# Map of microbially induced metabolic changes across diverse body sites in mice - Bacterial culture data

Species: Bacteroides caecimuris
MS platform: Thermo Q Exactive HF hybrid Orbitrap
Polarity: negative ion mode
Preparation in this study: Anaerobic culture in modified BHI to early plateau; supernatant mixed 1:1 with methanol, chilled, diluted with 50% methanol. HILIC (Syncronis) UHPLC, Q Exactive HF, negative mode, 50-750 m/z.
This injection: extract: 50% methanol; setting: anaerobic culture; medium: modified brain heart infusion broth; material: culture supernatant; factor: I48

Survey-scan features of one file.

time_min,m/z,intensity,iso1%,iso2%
0.49,420.248,7.5e5,-,-
0.57,83.025,1.4e5,2,-
0.58,89.024,8.7e5,3,1
0.58,99.925,7.8e5,-,-
0.58,112.985,6.8e5,2,-
0.58,91.003,3.1e5,2,-
0.58,190.928,3.0e5,2,41
0.58,133.014,2.9e5,4,-
0.58,183.933,2.3e5,3,3
0.58,146.938,2.2e5,-,-
0.58,128.035,1.7e5,4,-
0.59,68.014,1.4e5,-,-
0.64,144.045,2.7e5,9,-
0.64,130.944,1.9e5,-,-
0.67,121.029,1.3e6,8,-
0.68,183.933,2.7e5,-,-
0.68,83.025,2.0e5,-,-
0.69,134.894,8.2e5,-,-
0.69,133.014,2.7e5,3,-
0.69,136.891,2.6e5,-,-
0.69,140.035,1.3e5,-,-
0.70,105.960,2.3e6,-,-
0.70,298.941,1.5e6,1,3
0.70,90.009,1.4e6,-,-
0.70,197.807,1.0e6,2,49
0.70,195.810,8.0e5,2,-
0.70,118.004,4.9e5,-,-
0.70,312.835,2.9e5,19,2
0.70,121.981,1.9e5,-,-
0.70,136.040,1.2e5,-,-
0.71,200.858,9.0e5,-,-
0.71,101.933,8.5e5,5,-
0.71,234.819,4.9e5,-,-
0.71,98.939,4.0e5,-,-
0.71,244.847,3.2e5,-,-
0.71,102.932,2.1e5,2,-
0.71,201.858,2.0e5,4,-
0.71,236.816,1.6e5,-,-
0.73,105.989,1.8e6,-,-
0.73,231.930,4.6e5,-,-
0.73,59.996,1.5e5,-,-
0.73,98.949,1.4e5,-,-
0.73,130.944,1.4e5,-,-
0.74,116.928,1.8e6,-,-
0.74,96.960,2.6e5,-,-
0.74,117.928,2.1e5,6,-
0.74,124.954,1.8e5,-,-
0.75,85.999,6.0e5,-,-
0.75,185.924,2.2e5,-,-
0.75,139.931,1.7e5,-,-
0.78,216.853,1.6e5,-,-
0.80,247.808,1.4e5,-,-
0.80,224.802,1.4e5,-,-
0.80,244.003,1.3e5,-,-
0.81,135.970,3.5e5,2,3
0.81,155.873,1.7e5,-,-
0.81,316.737,1.5e5,-,-
0.81,217.016,1.4e5,-,-
0.84,99.925,6.5e5,6,2
0.85,145.050,1.5e5,6,-
0.88,312.835,1.8e5,2,5
0.92,89.024,2.1e6,3,-
0.92,161.045,1.8e5,5,-
0.92,229.032,1.6e5,6,-
0.93,200.092,7.0e5,8,-
0.93,103.040,3.0e5,4,-
0.93,91.003,2.3e5,-,-
0.93,156.102,1.8e5,-,-
0.94,197.807,4.2e5,2,49
0.94,195.810,3.3e5,2,-
0.94,112.985,3.3e5,2,-
0.98,134.894,3.9e5,-,-
0.98,165.040,2.0e5,4,-
0.98,234.819,1.7e5,-,-
0.98,101.024,1.6e5,4,-
1.03,188.949,1.8e5,2,2
1.04,171.946,1.6e5,3,3
1.11,111.019,3.2e6,5,1
1.16,105.960,1.5e5,-,-
1.45,173.962,1.8e5,-,-
1.46,117.919,1.8e5,-,-
1.46,142.032,1.3e5,7,-
1.47,147.066,1.8e6,7,1
1.47,158.045,1.8e6,6,1
1.47,114.056,8.6e5,5,-
1.47,287.087,4.8e5,10,1
1.47,132.867,3.9e5,-,-
1.47,134.864,2.3e5,-,-
1.47,241.082,2.1e5,10,-
1.47,117.019,2.1e5,-,-
1.47,84.009,2.0e5,-,-
1.47,184.006,2.0e5,7,-
1.47,186.076,2.0e5,7,-
1.47,134.865,1.5e5,-,-
1.47,218.085,1.4e5,9,-
1.47,172.061,1.4e5,6,51
1.47,140.017,1.3e5,-,-
1.49,218.048,4.5e5,8,4
1.49,61.988,1.7e5,-,-
1.50,234.076,2.7e5,-,-
